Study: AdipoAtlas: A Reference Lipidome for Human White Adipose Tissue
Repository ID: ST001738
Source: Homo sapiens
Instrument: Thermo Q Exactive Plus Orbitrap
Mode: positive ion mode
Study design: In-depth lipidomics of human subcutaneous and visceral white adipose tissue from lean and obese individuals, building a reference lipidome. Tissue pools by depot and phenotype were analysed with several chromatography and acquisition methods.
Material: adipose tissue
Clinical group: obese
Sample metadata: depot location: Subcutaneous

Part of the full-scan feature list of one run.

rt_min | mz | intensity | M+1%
26.13 | 899.746 | 3.3e6 | -
26.13 | 878.861 | 2.6e6 | 73
26.14 | 883.772 | 1.1e7 | -
26.15 | 216.085 | 1.1e7 | -
26.16 | 100.535 | 2.7e7 | -
26.16 | 103.426 | 8.3e6 | -
26.16 | 882.830 | 5.6e6 | -
26.16 | 103.538 | 5.2e6 | -
26.16 | 577.519 | 3.3e6 | 46
26.17 | 884.775 | 7.2e6 | 33
26.17 | 579.535 | 2.7e6 | -
26.18 | 158.027 | 1.7e7 | -
26.18 | 904.879 | 3.1e6 | -
26.18 | 100.758 | 5.5e6 | -
26.19 | 216.085 | 1.0e7 | -
26.19 | 103.538 | 4.8e6 | -
26.20 | 881.826 | 2.5e7 | -
26.21 | 100.535 | 3.5e7 | -
26.21 | 904.878 | 3.8e6 | -
26.21 | 878.862 | 3.2e6 | 70
26.24 | 100.647 | 2.4e7 | -
26.24 | 100.646 | 9.8e6 | -
26.25 | 905.883 | 2.7e6 | 41
26.28 | 100.536 | 4.0e7 | -
26.28 | 100.647 | 2.6e7 | -
26.28 | 100.759 | 8.1e6 | -
26.30 | 102.128 | 4.4e7 | -
26.33 | 909.787 | 1.7e7 | 73
26.33 | 605.550 | 5.8e6 | 43
26.33 | 904.785 | 5.1e6 | 61
26.33 | 215.089 | 2.0e6 | -
26.34 | 904.795 | 2.7e6 | -
26.34 | 226.205 | 2.1e6 | -
26.34 | 876.800 | 1.9e6 | -
26.38 | 215.089 | 2.2e6 | -
26.39 | 100.647 | 2.0e7 | -
26.39 | 100.076 | 3.8e6 | -
26.40 | 158.027 | 2.0e7 | -
26.40 | 904.879 | 3.9e6 | -
26.40 | 146.980 | 3.4e6 | -
26.40 | 928.832 | 2.5e6 | 83
26.42 | 102.128 | 6.3e7 | -
26.45 | 102.128 | 7.1e7 | -
26.45 | 100.536 | 2.7e7 | -
26.46 | 141.000 | 6.2e6 | -
26.47 | 603.534 | 2.6e6 | -
26.49 | 141.000 | 6.4e6 | -
26.50 | 102.128 | 8.1e7 | -
26.50 | 100.536 | 2.4e7 | -
26.50 | 215.089 | 2.1e6 | -
26.50 | 214.084 | 2.1e6 | -
26.51 | 100.076 | 4.2e6 | -
26.52 | 100.647 | 1.3e7 | -
26.54 | 141.000 | 6.8e6 | -
26.54 | 146.980 | 3.9e6 | -
26.54 | 954.847 | 2.5e6 | 60
26.55 | 860.806 | 1.1e7 | 61
26.56 | 158.027 | 2.2e7 | -
26.56 | 834.790 | 7.8e6 | 65
26.56 | 215.089 | 2.0e6 | -
26.56 | 102.128 | 9.4e7 | -
26.56 | 100.647 | 1.2e7 | -
26.56 | 925.761 | 6.2e6 | -
26.57 | 146.980 | 3.4e6 | -
26.59 | 158.027 | 2.1e7 | -
26.61 | 926.765 | 4.1e6 | -
26.62 | 141.000 | 7.4e6 | -
26.62 | 100.076 | 4.2e6 | -
26.62 | 384.347 | 3.1e6 | -
26.63 | 884.806 | 2.1e6 | -
26.63 | 158.027 | 2.4e7 | -
26.64 | 886.822 | 2.4e6 | 64
26.68 | 100.535 | 1.4e7 | -
26.68 | 214.084 | 2.5e6 | -
26.71 | 102.128 | 1.1e8 | -
26.71 | 100.536 | 1.0e7 | -
26.71 | 144.982 | 9.8e6 | -
26.72 | 103.426 | 3.2e6 | -
26.74 | 102.128 | 1.1e8 | 0
26.75 | 910.821 | 2.4e6 | 70
26.75 | 100.076 | 4.3e6 | -
26.75 | 214.084 | 2.1e6 | -
26.76 | 158.027 | 2.5e7 | -
26.76 | 214.095 | 2.1e6 | -
26.78 | 146.980 | 4.7e6 | -
26.79 | 144.982 | 1.0e7 | -
26.80 | 214.084 | 2.0e6 | -
26.81 | 956.863 | 1.5e7 | 67
26.81 | 100.647 | 3.8e6 | -
26.82 | 144.982 | 1.1e7 | -
26.83 | 141.000 | 8.0e6 | -
26.84 | 100.076 | 4.1e6 | -
26.84 | 149.023 | 2.4e6 | -
26.85 | 214.084 | 2.1e6 | -
26.89 | 100.536 | 4.4e6 | -
26.90 | 158.027 | 2.4e7 | -
26.90 | 141.000 | 7.7e6 | -
26.90 | 149.023 | 2.5e6 | -
26.91 | 146.980 | 5.3e6 | -
26.92 | 866.817 | 4.6e6 | 60
26.95 | 893.836 | 7.7e6 | -
26.95 | 919.851 | 3.0e6 | 37
26.96 | 214.084 | 2.3e6 | -
26.98 | 894.839 | 2.5e6 | -
26.98 | 214.085 | 2.2e6 | -
26.99 | 892.832 | 1.3e7 | -
26.99 | 100.536 | 3.0e6 | -
27.01 | 141.000 | 7.9e6 | -
27.01 | 215.089 | 2.5e6 | -
27.01 | 918.848 | 4.9e6 | -
27.02 | 100.076 | 4.2e6 | -
27.04 | 935.803 | 7.2e6 | -
27.04 | 149.023 | 2.6e6 | -
27.08 | 103.956 | 3.1e6 | -
27.09 | 149.023 | 2.5e6 | -
27.11 | 158.027 | 2.6e7 | -
27.11 | 936.806 | 4.6e6 | -
27.12 | 951.777 | 3.9e6 | 66
27.12 | 214.095 | 2.0e6 | 11
27.13 | 214.085 | 2.4e6 | -
27.13 | 214.084 | 2.0e6 | -
27.14 | 159.011 | 2.1e6 | -
27.16 | 214.095 | 1.9e6 | -
27.17 | 100.076 | 4.5e6 | -
27.20 | 226.951 | 3.0e6 | 5
27.21 | 144.982 | 1.2e7 | -
27.21 | 141.000 | 8.6e6 | -
27.21 | 214.084 | 2.2e6 | -
27.23 | 159.011 | 2.2e6 | -
27.25 | 100.076 | 4.4e6 | -
27.28 | 158.027 | 2.7e7 | -
27.28 | 226.951 | 3.2e6 | -
27.32 | 146.980 | 6.2e6 | -
27.33 | 144.982 | 1.3e7 | -
27.33 | 214.095 | 2.1e6 | -
27.35 | 149.023 | 2.9e6 | -
27.36 | 145.017 | 2.0e6 | -
27.38 | 159.011 | 2.4e6 | -
27.39 | 100.076 | 4.3e6 | -
27.40 | 214.085 | 2.4e6 | -
27.42 | 100.076 | 4.4e6 | -
27.45 | 144.982 | 1.2e7 | -
27.45 | 141.000 | 8.2e6 | -
27.45 | 867.777 | 2.9e6 | 60
27.45 | 214.095 | 2.4e6 | -
27.46 | 146.980 | 5.8e6 | -
27.46 | 862.822 | 4.5e6 | 61
27.46 | 841.761 | 2.6e6 | 58
27.47 | 103.956 | 3.5e6 | -
27.47 | 214.085 | 2.2e6 | -
27.51 | 146.980 | 6.0e6 | 7
27.52 | 836.806 | 4.0e6 | 62
27.53 | 226.951 | 3.1e6 | -
27.54 | 158.027 | 2.5e7 | -
27.54 | 214.084 | 2.1e6 | -
27.58 | 158.027 | 2.7e7 | -
27.58 | 141.000 | 8.3e6 | -
27.59 | 866.817 | 3.2e6 | 59
27.59 | 149.023 | 2.7e6 | -
27.60 | 214.095 | 2.1e6 | -
27.61 | 146.980 | 5.6e6 | -
27.61 | 944.864 | 2.0e6 | -
27.62 | 913.762 | 3.3e6 | -
27.62 | 214.084 | 2.3e6 | -
27.63 | 892.832 | 1.6e7 | 61
27.65 | 158.027 | 2.7e7 | -
27.66 | 898.791 | 3.4e6 | -
27.68 | 100.076 | 4.5e6 | -
27.70 | 897.788 | 5.4e6 | -
27.70 | 914.765 | 2.1e6 | -
27.71 | 918.848 | 1.2e7 | 66
27.71 | 924.807 | 2.9e6 | 34
27.72 | 103.956 | 3.0e6 | -
27.72 | 939.777 | 2.8e6 | -
27.72 | 214.085 | 2.2e6 | -
27.74 | 146.980 | 5.8e6 | -
27.74 | 923.803 | 4.5e6 | -
27.75 | 158.027 | 2.6e7 | -
27.75 | 940.781 | 1.9e6 | 32
27.76 | 145.017 | 2.1e6 | 7
27.76 | 214.095 | 2.0e6 | -
27.77 | 100.076 | 4.6e6 | -
27.79 | 158.027 | 2.8e7 | -
27.79 | 226.951 | 3.3e6 | -
27.79 | 214.085 | 2.3e6 | -
27.79 | 214.094 | 2.1e6 | -
27.81 | 159.011 | 2.1e6 | -
27.84 | 144.982 | 1.1e7 | -
27.84 | 141.000 | 8.5e6 | -
27.84 | 159.030 | 2.0e6 | -
27.87 | 144.982 | 1.1e7 | -
27.88 | 226.951 | 3.4e6 | -
27.92 | 100.076 | 4.6e6 | -
27.92 | 214.084 | 2.5e6 | -
27.94 | 158.027 | 2.6e7 | -
27.95 | 144.982 | 1.2e7 | -
27.97 | 145.017 | 1.9e6 | -
27.97 | 215.089 | 2.6e6 | -
27.98 | 212.074 | 2.2e6 | -
27.99 | 158.027 | 2.8e7 | -
27.99 | 141.000 | 8.6e6 | -
27.99 | 103.956 | 3.3e6 | -
28.04 | 149.023 | 2.9e6 | -
28.04 | 214.085 | 2.3e6 | -
28.05 | 100.076 | 4.6e6 | -
28.05 | 226.951 | 3.7e6 | -
28.06 | 158.027 | 2.8e7 | 7
28.09 | 159.011 | 2.6e6 | -
28.11 | 177.055 | 1.9e6 | 16
28.12 | 149.023 | 3.1e6 | -
28.13 | 144.982 | 1.1e7 | -
28.13 | 103.956 | 3.2e6 | -
28.13 | 214.095 | 2.5e6 | -
28.17 | 149.023 | 3.1e6 | -
28.20 | 141.000 | 8.4e6 | -
28.22 | 158.027 | 2.8e7 | -
28.23 | 100.076 | 4.6e6 | -
28.25 | 144.982 | 1.1e7 | -
28.27 | 141.000 | 8.3e6 | -
28.27 | 214.095 | 2.1e6 | -
28.29 | 214.085 | 2.6e6 | -
28.29 | 214.094 | 2.0e6 | -
28.31 | 159.011 | 2.2e6 | -
28.35 | 158.027 | 2.8e7 | -
28.35 | 141.000 | 8.5e6 | -
28.35 | 103.956 | 2.9e6 | -
28.35 | 214.084 | 2.5e6 | -
28.37 | 146.980 | 4.8e6 | -
28.37 | 100.076 | 4.7e6 | -
28.37 | 226.951 | 4.0e6 | -
28.38 | 144.982 | 1.1e7 | -
28.40 | 149.023 | 3.3e6 | -
28.41 | 141.000 | 8.6e6 | -
28.42 | 406.329 | 2.5e6 | -
28.45 | 236.072 | 4.3e6 | 11
28.45 | 214.084 | 2.5e6 | -
28.46 | 226.951 | 4.2e6 | -
28.47 | 214.095 | 2.4e6 | -
28.48 | 141.000 | 8.1e6 | -
28.48 | 177.055 | 2.1e6 | -
28.48 | 146.980 | 4.7e6 | -
28.48 | 159.011 | 2.3e6 | -
28.51 | 548.504 | 2.2e6 | -
28.54 | 141.000 | 8.5e6 | -
28.54 | 103.956 | 2.6e6 | -
28.54 | 214.095 | 2.3e6 | -
28.55 | 158.027 | 2.8e7 | 7
28.58 | 214.085 | 2.5e6 | -
28.60 | 102.128 | 1.0e8 | -
28.60 | 953.793 | 5.4e6 | 60
28.60 | 939.825 | 2.7e6 | 25
28.60 | 979.809 | 1.9e6 | 69
28.61 | 214.084 | 2.6e6 | -
28.62 | 100.076 | 4.2e6 | -
28.62 | 963.834 | 3.9e6 | 66
28.64 | 937.819 | 1.2e7 | 71
28.65 | 960.885 | 8.7e6 | -
28.65 | 149.023 | 2.7e6 | -
28.67 | 103.649 | 2.3e6 | -
28.67 | 904.832 | 5.3e6 | 63
28.67 | 876.801 | 3.1e6 | 59
28.67 | 878.817 | 2.7e6 | -
28.67 | 961.889 | 2.2e6 | 23
28.68 | 958.879 | 3.6e7 | 72
28.68 | 103.650 | 5.7e6 | -
28.68 | 103.762 | 3.8e6 | -
28.69 | 885.788 | 3.3e6 | 60
28.70 | 881.836 | 3.2e7 | -
28.70 | 159.011 | 2.2e6 | -
28.73 | 880.832 | 5.3e7 | -
28.73 | 882.839 | 1.0e7 | -
28.73 | 100.759 | 1.2e7 | -
28.73 | 100.759 | 4.7e6 | -
28.74 | 100.871 | 7.2e6 | -
28.74 | 100.076 | 4.2e6 | -
28.74 | 100.870 | 2.8e6 | -
28.75 | 911.803 | 1.4e7 | 66
28.75 | 100.982 | 2.3e6 | -
28.75 | 883.842 | 2.2e6 | -
28.75 | 605.550 | 1.9e6 | 49
28.76 | 927.777 | 5.5e6 | -
28.77 | 100.760 | 1.2e7 | -
28.78 | 100.871 | 7.3e6 | -
28.80 | 102.128 | 9.0e7 | -
28.80 | 103.650 | 4.6e6 | -
28.80 | 100.076 | 4.2e6 | -
28.82 | 102.128 | 9.4e7 | -
28.84 | 159.011 | 2.6e6 | -
28.85 | 102.128 | 9.6e7 | -
28.85 | 103.956 | 2.1e6 | -
28.86 | 102.128 | 9.9e7 | -
28.87 | 214.084 | 2.3e6 | -
28.88 | 158.027 | 2.6e7 | -
28.88 | 103.956 | 2.1e6 | -
28.90 | 159.011 | 2.1e6 | -
28.91 | 102.128 | 1.0e8 | -
28.91 | 928.781 | 3.1e6 | -
28.91 | 103.650 | 2.7e6 | -
28.92 | 102.128 | 1.0e8 | -
28.93 | 102.128 | 1.0e8 | -
28.93 | 141.000 | 8.3e6 | -
28.93 | 100.076 | 4.3e6 | -
28.93 | 159.011 | 2.0e6 | -
28.93 | 103.956 | 2.0e6 | 6
28.95 | 102.128 | 1.0e8 | -
28.96 | 214.085 | 2.1e6 | -
28.97 | 102.128 | 1.1e8 | -
28.98 | 214.084 | 2.2e6 | -
28.99 | 141.000 | 8.4e6 | -
28.99 | 862.822 | 3.8e6 | 63
28.99 | 888.837 | 3.0e6 | 61
28.99 | 103.956 | 2.3e6 | -
29.00 | 159.011 | 2.0e6 | -
29.01 | 146.980 | 4.3e6 | -
29.04 | 100.076 | 4.4e6 | -
29.06 | 149.023 | 3.2e6 | -
29.06 | 177.055 | 2.1e6 | -
29.07 | 214.095 | 2.3e6 | 10
29.08 | 141.000 | 8.1e6 | -
29.08 | 984.895 | 2.7e6 | 75
29.10 | 159.011 | 2.3e6 | -
29.11 | 103.956 | 2.6e6 | -
29.13 | 212.074 | 2.3e6 | -
29.14 | 214.085 | 2.2e6 | -
29.15 | 158.027 | 2.8e7 | -
29.17 | 212.074 | 2.3e6 | -
29.18 | 141.000 | 8.3e6 | -
29.18 | 159.030 | 2.0e6 | -
29.20 | 158.027 | 2.8e7 | -
29.20 | 144.982 | 1.0e7 | -
29.23 | 103.956 | 2.6e6 | -
29.23 | 177.055 | 2.2e6 | -
29.29 | 149.023 | 3.2e6 | -
29.33 | 141.000 | 9.1e6 | -
29.33 | 103.956 | 3.0e6 | -
29.33 | 214.084 | 2.5e6 | -
29.35 | 226.951 | 4.7e6 | -
29.37 | 214.095 | 2.7e6 | -
29.41 | 214.085 | 2.1e6 | -
29.42 | 226.951 | 4.8e6 | -
29.43 | 141.000 | 8.9e6 | -
29.44 | 146.980 | 5.1e6 | -
29.44 | 144.982 | 1.1e7 | -
29.47 | 146.980 | 4.7e6 | -
29.47 | 214.085 | 2.3e6 | -
29.48 | 149.023 | 3.2e6 | -
29.49 | 214.095 | 2.2e6 | -
29.49 | 177.055 | 2.1e6 | -
29.52 | 100.076 | 4.8e6 | -
29.53 | 214.084 | 2.8e6 | -
29.54 | 226.951 | 4.6e6 | -
29.55 | 177.055 | 2.0e6 | -
29.56 | 159.011 | 2.5e6 | -
29.57 | 158.027 | 2.8e7 | -
29.58 | 869.793 | 4.0e6 | -
29.58 | 149.023 | 3.0e6 | -
29.58 | 885.767 | 2.0e6 | 68
29.61 | 864.838 | 4.1e6 | -
29.61 | 890.853 | 3.0e6 | 68
29.62 | 870.796 | 2.1e6 | -
29.63 | 103.956 | 2.6e6 | -
29.63 | 146.980 | 5.0e6 | -
29.63 | 895.809 | 2.9e6 | -
29.63 | 865.841 | 2.5e6 | -
29.63 | 214.084 | 2.5e6 | -
29.65 | 214.095 | 2.0e6 | -
29.67 | 920.864 | 2.2e6 | 69
29.69 | 144.982 | 1.0e7 | -
29.69 | 214.085 | 2.6e6 | -
29.71 | 141.000 | 8.5e6 | -
29.73 | 103.956 | 2.7e6 | -
29.74 | 146.980 | 4.9e6 | -
29.74 | 159.011 | 2.5e6 | -
29.75 | 144.982 | 1.1e7 | -
29.76 | 159.011 | 2.4e6 | -
29.78 | 158.027 | 2.9e7 | -
29.78 | 214.084 | 2.5e6 | -
29.80 | 226.951 | 4.5e6 | -
29.83 | 214.095 | 2.0e6 | -
29.85 | 158.027 | 2.9e7 | -
29.85 | 141.000 | 8.9e6 | -
29.85 | 103.956 | 2.8e6 | -
29.87 | 212.074 | 2.4e6 | -
29.90 | 226.951 | 4.8e6 | 6
29.91 | 103.956 | 2.7e6 | -
29.91 | 177.055 | 2.2e6 | -
29.92 | 100.076 | 4.7e6 | -
29.94 | 103.956 | 3.0e6 | -
29.95 | 146.980 | 5.4e6 | -
29.95 | 159.011 | 2.5e6 | -
29.96 | 144.982 | 1.2e7 | -
29.97 | 214.095 | 2.5e6 | -
30.01 | 177.055 | 2.3e6 | -
30.02 | 141.000 | 8.6e6 | -
30.04 | 158.027 | 2.8e7 | -
30.04 | 103.956 | 2.8e6 | -
30.05 | 144.982 | 1.1e7 | -
30.05 | 214.095 | 2.2e6 | -
30.07 | 231.116 | 9.5e6 | -
30.07 | 214.085 | 2.9e6 | -
